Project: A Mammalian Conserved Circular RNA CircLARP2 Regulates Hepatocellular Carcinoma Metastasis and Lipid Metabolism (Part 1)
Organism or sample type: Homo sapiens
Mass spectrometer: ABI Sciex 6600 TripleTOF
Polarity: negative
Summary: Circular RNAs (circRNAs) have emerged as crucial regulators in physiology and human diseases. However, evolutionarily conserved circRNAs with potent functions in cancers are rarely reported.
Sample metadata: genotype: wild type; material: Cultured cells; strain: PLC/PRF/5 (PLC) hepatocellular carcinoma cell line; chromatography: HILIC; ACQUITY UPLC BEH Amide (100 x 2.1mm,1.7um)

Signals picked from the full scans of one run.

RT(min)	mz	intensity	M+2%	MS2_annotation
7.25	487.062	2.5e4	-
7.25	808.123	1.3e4	-
7.25	563.034	1.2e4	-
7.26	540.053	5.4e5	-
7.26	522.044	1.1e5	3	C15H18N5O12P2-
7.26	96.960	6.9e4	-
7.26	558.064	6.0e4	-
7.26	340.996	3.6e4	-
7.27	662.102	3.1e4	11
7.30	499.017	5.3e4	-
7.30	300.038	1.5e4	-
7.31	578.981	2.2e4	-
7.33	606.071	1.8e7	3
7.33	402.992	9.4e5	3
7.33	302.532	1.1e5	-
7.33	494.046	3.4e4	-
7.33	464.949	2.0e4	-
7.33	303.037	1.8e4	-
7.33	323.027	1.3e4	-
7.33	710.025	1.3e4	-
7.33	788.992	1.2e4	-
7.34	333.059	2.2e5	4	C9H18O11P-
7.34	482.958	1.1e5	-
7.34	604.169	4.2e4	-
7.34	563.068	3.7e4	-
7.34	303.033	1.8e4	-
7.34	642.891	1.3e4	-
7.34	684.053	1.2e4	71
7.35	806.995	2.9e5	6
7.35	333.062	2.1e5	-	C9H18O11P-
7.35	809.152	6.6e4	-
7.35	238.892	5.8e4	-
7.35	628.057	5.2e4	-
7.35	1010.079	4.3e4	15
7.35	202.074	2.2e4	-
7.36	709.022	4.4e4	-
7.36	788.983	1.3e4	-
7.37	632.068	1.0e4	-
7.40	535.035	6.5e4	10	C14H21N2O16P2-
7.41	684.062	1.4e4	-
7.42	535.040	1.0e5	7	C14H21N2O16P2-
7.44	617.245	2.5e4	-
7.44	296.038	1.5e4	-
7.45	481.068	1.8e4	-
7.45	296.035	1.7e4	10
7.45	436.155	1.2e4	-
7.47	189.051	2.4e4	-
7.47	347.054	1.3e4	-
7.49	613.139	3.9e5	4
7.49	346.055	1.2e5	-
7.49	243.029	2.6e4	-
7.49	290.090	2.6e4	-
7.49	402.078	2.1e4	-
7.49	497.102	1.7e4	22
7.50	322.043	9.2e4	-
7.50	305.044	5.5e4	-
7.50	462.102	4.0e4	-
7.50	171.006	3.2e4	-
7.50	229.012	1.3e4	-
7.51	603.074	3.1e4	-
7.51	370.054	2.4e4	-
7.51	585.062	1.5e4	-
7.51	229.010	1.2e4	-
7.51	380.017	1.2e4	-
7.53	587.030	1.0e4	-
7.54	1131.107	1.1e4	15
7.55	709.027	1.3e4	-
7.56	565.047	4.6e6	3
7.56	402.994	6.1e5	3
7.56	482.958	9.6e4	5
7.56	210.028	2.7e4	-
7.56	563.275	1.3e4	-
7.56	562.929	1.2e4	-
7.56	464.945	1.1e4	-
7.57	482.962	8.0e4	6
7.58	421.067	1.8e4	-
7.59	464.950	1.0e4	-
7.60	96.969	1.1e4	-
7.63	604.058	5.4e4	-
7.63	303.084	2.4e4	-
7.63	285.069	1.4e4	-
7.67	271.056	3.4e4	-
7.67	289.066	1.5e4	-
7.68	323.028	4.5e4	-
7.68	624.085	2.7e4	5
7.69	300.048	2.8e5	-	C8H15NO9P-
7.69	601.104	6.9e4	5	C16H31N2O18P2-
7.69	378.026	1.7e4	41
7.69	463.167	1.2e4	-	C17H27N4O11-
7.69	503.126	1.1e4	6	C16H28N2O14P-
7.69	524.113	9.8e3	-
7.70	446.107	1.3e4	-	C14H25NO13P-
7.71	588.075	2.5e4	-
7.74	354.060	3.0e4	-
7.78	449.150	5.1e4	3	C16H25N4O11-
7.78	560.079	1.9e4	-
7.78	168.990	1.1e4	-
7.81	259.022	4.4e4	-
7.82	275.090	2.4e4	-	C10H15N2O7-
7.82	468.029	2.2e4	-
7.82	425.078	1.9e4	-
7.83	78.958	1.8e5	-
7.83	166.975	7.1e4	-
7.83	621.038	2.0e4	-
7.83	563.031	1.1e4	-
7.85	426.022	1.3e5	-
7.85	261.073	4.4e4	-	C9H13N2O7-
7.87	482.098	3.4e5	8
7.87	329.020	2.2e4	7
7.87	774.080	1.1e4	14
7.87	458.948	1.1e4	-
7.88	290.967	1.6e5	2
7.88	332.109	1.7e4	3
7.88	229.047	1.5e4	-	C8H9N2O6-
7.88	582.943	1.5e4	5
7.89	184.985	1.2e4	-	C3H6O7P-
7.90	389.041	1.5e4	-
7.91	577.009	2.0e4	-	C15H19N2O18P2-
7.91	620.054	1.4e4	-
7.91	533.019	1.3e4	-
7.93	480.972	1.2e4	-
7.95	402.993	1.1e6	2
8.02	579.025	3.4e6	3
8.04	387.120	1.6e4	-	C12H24N2O10P-
8.05	320.064	6.3e4	-	C11H14NO10-
8.05	240.052	4.3e4	-	C10H10NO6-
8.06	320.060	6.4e4	-	C11H14NO10-
8.06	328.048	3.0e4	12
8.06	505.989	2.5e4	-
8.06	303.057	1.3e4	-
8.07	652.104	2.2e4	-
8.08	402.008	1.7e4	-
8.10	78.959	3.0e5	-
8.10	96.969	6.2e4	-
8.10	176.936	3.4e4	-
8.10	194.946	1.8e4	-
8.10	404.999	1.3e4	-
8.12	390.115	3.1e4	-
8.13	482.960	4.9e5	2
8.13	577.012	1.7e4	-
8.14	376.097	1.1e4	-
8.16	606.073	1.8e5	-
8.17	611.142	7.8e5	9
8.17	554.122	4.9e4	11
8.17	686.039	1.2e4	-	C17H27N3O20P3-
8.19	305.070	1.1e4	-
8.22	425.080	1.2e5	8
8.23	350.102	1.2e4	8	C12H20N3O7S-
8.25	173.009	1.4e4	-
8.26	111.008	3.9e4	-
8.26	192.023	1.9e4	-
8.30	191.019	4.1e5	-	Citric acid, C6H8O7 [M-H]-
8.30	168.043	1.5e5	1
8.30	242.079	6.2e4	-	C7H17NO6P-
8.30	182.059	1.1e4	-	C5H13NO4P-
8.31	280.036	2.2e4	-
8.42	145.098	9.9e3	-
8.53	606.074	3.9e4	-
9.55	60.993	1.6e4	-
10.33	76.970	2.3e4	-
